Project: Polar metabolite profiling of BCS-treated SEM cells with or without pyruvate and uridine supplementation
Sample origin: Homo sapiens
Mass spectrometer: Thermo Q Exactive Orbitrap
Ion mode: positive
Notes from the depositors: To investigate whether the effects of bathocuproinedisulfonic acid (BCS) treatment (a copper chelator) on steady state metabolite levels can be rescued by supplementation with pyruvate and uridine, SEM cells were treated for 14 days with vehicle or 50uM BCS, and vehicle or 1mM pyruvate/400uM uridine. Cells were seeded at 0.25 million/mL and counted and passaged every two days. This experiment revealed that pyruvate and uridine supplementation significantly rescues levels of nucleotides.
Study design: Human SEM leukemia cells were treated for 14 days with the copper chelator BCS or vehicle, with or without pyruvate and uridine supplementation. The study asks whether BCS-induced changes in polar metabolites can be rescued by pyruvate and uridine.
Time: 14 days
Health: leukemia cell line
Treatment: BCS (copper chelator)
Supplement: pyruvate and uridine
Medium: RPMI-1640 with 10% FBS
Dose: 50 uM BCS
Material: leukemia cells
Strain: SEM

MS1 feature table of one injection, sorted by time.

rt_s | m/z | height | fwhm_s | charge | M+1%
435 | 160.133 | 5.5e5 | 10 | - | -
435 | 270.073 | 2.8e5 | 7 | - | -
435 | 116.037 | 2.5e5 | 6 | - | -
435 | 194.117 | 2.2e5 | 200 | - | -
435 | 142.050 | 1.7e5 | 16 | - | -
435 | 122.079 | 1.4e5 | 9 | - | -
435 | 442.098 | 1.2e5 | 10 | - | -
435 | 165.087 | 1.0e5 | 9 | - | -
435 | 221.113 | 9.6e4 | 12 | - | -
435 | 154.050 | 9.5e4 | 15 | - | -
435 | 88.039 | 7.8e4 | 9 | - | -
435 | 368.262 | 6.9e4 | 22 | - | -
435 | 176.128 | 6.5e4 | 21 | - | -
435 | 322.075 | 6.3e4 | 9 | - | -
435 | 168.065 | 4.9e4 | 19 | - | -
435 | 178.107 | 3.8e4 | 38 | - | -
436 | 116.063 | 3.0e5 | 15 | - | -
436 | 122.088 | 1.7e5 | 13 | - | -
436 | 136.112 | 1.4e5 | 10 | - | -
436 | 170.117 | 1.1e5 | 30 | - | -
436 | 164.074 | 1.1e5 | 9 | - | -
436 | 167.106 | 9.4e4 | 242 | - | -
436 | 147.047 | 8.9e4 | 7 | - | -
436 | 647.453 | 8.7e4 | 13 | - | -
436 | 122.120 | 7.8e4 | 13 | - | -
436 | 124.088 | 7.6e4 | 6 | - | -
436 | 143.154 | 7.0e4 | 59 | - | -
436 | 288.202 | 6.5e4 | 16 | - | -
436 | 277.136 | 6.3e4 | 9 | - | -
436 | 152.070 | 6.2e4 | 44 | - | -
436 | 147.091 | 6.2e4 | 71 | - | -
436 | 101.071 | 4.6e4 | 63 | - | -
436 | 219.174 | 4.2e4 | 36 | - | -
436 | 294.115 | 4.0e4 | 21 | - | -
438 | 116.103 | 4.1e5 | 7 | - | -
438 | 116.065 | 2.9e5 | 10 | - | -
438 | 122.080 | 2.5e5 | 15 | - | -
438 | 150.127 | 1.2e5 | 101 | - | -
438 | 155.106 | 9.2e4 | 207 | - | -
438 | 178.159 | 8.2e4 | 30 | - | -
438 | 252.049 | 6.9e4 | 172 | - | -
438 | 304.247 | 5.9e4 | 77 | - | -
438 | 152.107 | 4.2e4 | 25 | - | -
439 | 174.997 | 2.5e5 | 9 | - | -
439 | 501.389 | 1.3e5 | 18 | 1 | 43
439 | 354.201 | 1.2e5 | 16 | - | -
439 | 244.093 | 1.0e5 | 16 | - | -
439 | 779.511 | 9.0e4 | 13 | - | -
439 | 138.091 | 8.1e4 | 72 | - | -
439 | 359.252 | 7.3e4 | 12 | - | -
439 | 81.044 | 7.0e4 | 10 | - | -
439 | 307.112 | 6.7e4 | 18 | - | -
439 | 195.138 | 6.6e4 | 10 | - | -
439 | 184.112 | 5.4e4 | 16 | - | -
439 | 294.226 | 4.8e4 | 48 | - | -
439 | 310.221 | 4.7e4 | 9 | - | -
439 | 287.122 | 4.0e4 | 7 | - | -
441 | 327.157 | 3.1e5 | 12 | - | -
441 | 146.117 | 2.1e5 | 12 | - | -
441 | 121.087 | 1.9e5 | 12 | - | -
441 | 205.085 | 1.7e5 | 66 | - | -
441 | 481.112 | 1.7e5 | 13 | - | -
441 | 366.049 | 1.6e5 | 18 | - | -
441 | 172.152 | 1.5e5 | 146 | - | -
441 | 231.133 | 1.3e5 | 10 | - | -
441 | 155.045 | 1.3e5 | 10 | - | -
441 | 219.018 | 1.2e5 | 15 | - | -
441 | 280.161 | 9.2e4 | 47 | - | -
441 | 222.112 | 9.1e4 | 111 | - | -
441 | 218.110 | 8.9e4 | 98 | - | -
441 | 194.102 | 8.9e4 | 10 | - | -
441 | 279.092 | 8.6e4 | 71 | - | -
441 | 228.232 | 8.2e4 | 56 | - | -
441 | 100.075 | 7.9e4 | 191 | - | -
441 | 252.997 | 7.3e4 | 39 | - | -
441 | 424.102 | 6.7e4 | 10 | - | -
441 | 221.017 | 6.1e4 | 9 | - | -
441 | 203.062 | 5.8e4 | 15 | - | -
441 | 314.146 | 5.4e4 | 60 | - | -
441 | 87.044 | 5.2e4 | 56 | - | -
441 | 421.320 | 5.0e4 | 31 | - | -
441 | 71.073 | 5.0e4 | 13 | - | -
441 | 174.992 | 4.9e4 | 12 | - | -
441 | 177.112 | 4.8e4 | 36 | - | -
441 | 127.061 | 4.7e4 | 32 | - | -
441 | 128.107 | 4.4e4 | 54 | - | -
441 | 127.074 | 4.4e4 | 7 | - | -
441 | 482.403 | 4.0e4 | 15 | - | -
442 | 176.091 | 1.7e5 | 16 | - | -
442 | 321.127 | 1.6e5 | 18 | - | -
442 | 356.121 | 1.6e5 | 13 | - | -
442 | 131.118 | 1.3e5 | 53 | - | -
442 | 279.179 | 8.3e4 | 24 | - | -
442 | 293.195 | 8.2e4 | 89 | - | -
442 | 487.126 | 6.8e4 | 12 | - | -
442 | 211.096 | 5.5e4 | 60 | - | -
442 | 97.991 | 5.2e4 | 7 | - | -
442 | 178.035 | 5.1e4 | 15 | - | -
442 | 308.069 | 5.1e4 | 33 | - | -
442 | 156.138 | 4.6e4 | 54 | - | -
442 | 177.054 | 4.3e4 | 30 | - | -
444 | 152.047 | 5.3e5 | 153 | - | -
444 | 122.096 | 4.8e5 | 145 | 1 | 15
444 | 116.077 | 2.3e5 | 12 | - | -
444 | 157.097 | 1.9e5 | 18 | - | -
444 | 144.138 | 1.6e5 | 314 | - | -
444 | 778.508 | 1.6e5 | 16 | - | -
444 | 308.133 | 1.4e5 | 24 | - | -
444 | 371.313 | 1.1e5 | 250 | - | -
444 | 537.165 | 8.6e4 | 31 | - | -
444 | 506.346 | 7.6e4 | 13 | - | -
444 | 309.040 | 7.6e4 | 21 | - | -
444 | 310.175 | 6.8e4 | 16 | - | -
444 | 180.102 | 6.3e4 | 18 | - | -
444 | 685.195 | 5.6e4 | 51 | - | -
444 | 759.213 | 5.2e4 | 50 | - | -
444 | 71.085 | 4.8e4 | 12 | - | -
444 | 295.056 | 4.8e4 | 50 | - | -
444 | 291.252 | 4.1e4 | 13 | - | -
445 | 241.154 | 4.1e5 | 18 | 1 | 16
445 | 158.092 | 2.0e5 | 12 | - | -
445 | 115.039 | 1.4e5 | 22 | - | -
445 | 190.049 | 1.0e5 | 15 | - | -
445 | 139.075 | 8.9e4 | 18 | - | -
445 | 196.126 | 6.2e4 | 47 | - | -
445 | 330.007 | 6.0e4 | 44 | - | -
445 | 253.179 | 5.6e4 | 47 | - | -
445 | 109.101 | 4.1e4 | 16 | - | -
446 | 136.112 | 1.4e5 | 101 | - | -
446 | 236.998 | 9.4e4 | 26 | - | -
446 | 312.114 | 9.0e4 | 35 | - | -
446 | 164.143 | 5.8e4 | 60 | - | -
446 | 227.054 | 4.4e4 | 15 | - | -
446 | 213.148 | 3.7e4 | 16 | - | -
448 | 157.170 | 1.1e5 | 107 | - | -
448 | 319.062 | 9.2e4 | 24 | - | -
448 | 188.128 | 6.4e4 | 51 | - | -
448 | 207.123 | 5.6e4 | 57 | - | -
448 | 227.127 | 4.8e4 | 17 | - | -
449 | 257.076 | 5.9e5 | 6 | - | -
449 | 168.011 | 5.7e5 | 6 | - | -
449 | 239.148 | 5.4e5 | 45 | - | -
449 | 111.091 | 5.3e5 | 6 | - | -
449 | 149.059 | 4.1e5 | 6 | - | -
449 | 247.166 | 4.1e5 | 143 | 1 | 22
449 | 294.053 | 3.3e5 | 192 | - | -
449 | 303.081 | 3.2e5 | 4 | - | -
449 | 158.117 | 3.2e5 | 7 | - | -
449 | 156.065 | 2.9e5 | 6 | - | -
449 | 213.087 | 2.4e5 | 4 | - | -
449 | 203.102 | 2.2e5 | 7 | - | -
449 | 167.081 | 2.1e5 | 6 | - | -
449 | 229.081 | 1.9e5 | 4 | - | -
449 | 203.066 | 1.9e5 | 10 | - | -
449 | 187.180 | 1.9e5 | 62 | - | -
449 | 202.180 | 1.6e5 | 33 | - | -
449 | 143.081 | 1.3e5 | 7 | - | -
449 | 786.592 | 9.8e4 | 13 | - | -
449 | 300.200 | 9.6e4 | 30 | - | -
449 | 199.071 | 9.5e4 | 9 | - | -
449 | 440.941 | 9.4e4 | 13 | - | -
449 | 153.066 | 9.4e4 | 25 | - | -
449 | 323.107 | 8.9e4 | 16 | - | -
449 | 289.072 | 8.6e4 | 10 | - | -
449 | 283.174 | 8.2e4 | 13 | - | -
449 | 400.241 | 7.6e4 | 10 | - | -
449 | 197.044 | 7.0e4 | 15 | - | -
449 | 344.226 | 6.7e4 | 26 | - | -
449 | 261.060 | 6.3e4 | 17 | - | -
449 | 388.252 | 6.2e4 | 32 | - | -
449 | 125.107 | 5.9e4 | 20 | - | -
449 | 151.111 | 5.6e4 | 48 | - | -
449 | 328.010 | 5.4e4 | 232 | - | -
449 | 432.278 | 5.3e4 | 13 | - | -
449 | 299.111 | 4.7e4 | 45 | - | -
451 | 118.065 | 1.1e5 | 21 | - | -
451 | 155.070 | 1.1e5 | 20 | - | -
451 | 152.016 | 7.0e4 | 90 | - | -
451 | 182.089 | 6.6e4 | 12 | - | -
451 | 218.102 | 4.9e4 | 10 | - | -
451 | 185.165 | 4.9e4 | 47 | - | -
451 | 247.226 | 4.1e4 | 29 | - | -
451 | 515.411 | 3.8e4 | 11 | - | -
452 | 444.148 | 4.9e5 | 11 | 1 | 21
452 | 119.049 | 4.7e5 | 12 | - | -
452 | 285.057 | 4.1e5 | 21 | 1 | 18
452 | 194.112 | 1.8e5 | 12 | - | -
452 | 192.117 | 1.8e5 | 11 | - | -
452 | 192.116 | 1.2e5 | 14 | - | -
452 | 91.054 | 1.1e5 | 24 | - | -
452 | 301.031 | 9.3e4 | 14 | - | -
452 | 191.111 | 8.5e4 | 14 | - | -
452 | 192.121 | 7.1e4 | 18 | - | -
452 | 367.048 | 6.6e4 | 17 | - | -
452 | 114.072 | 6.6e4 | 11 | - | -
452 | 233.134 | 6.1e4 | 6 | - | -
452 | 198.185 | 4.7e4 | 44 | - | -
452 | 308.278 | 3.6e4 | 20 | - | -
454 | 147.044 | 4.9e5 | 12 | - | -
454 | 173.081 | 4.7e5 | 15 | - | -
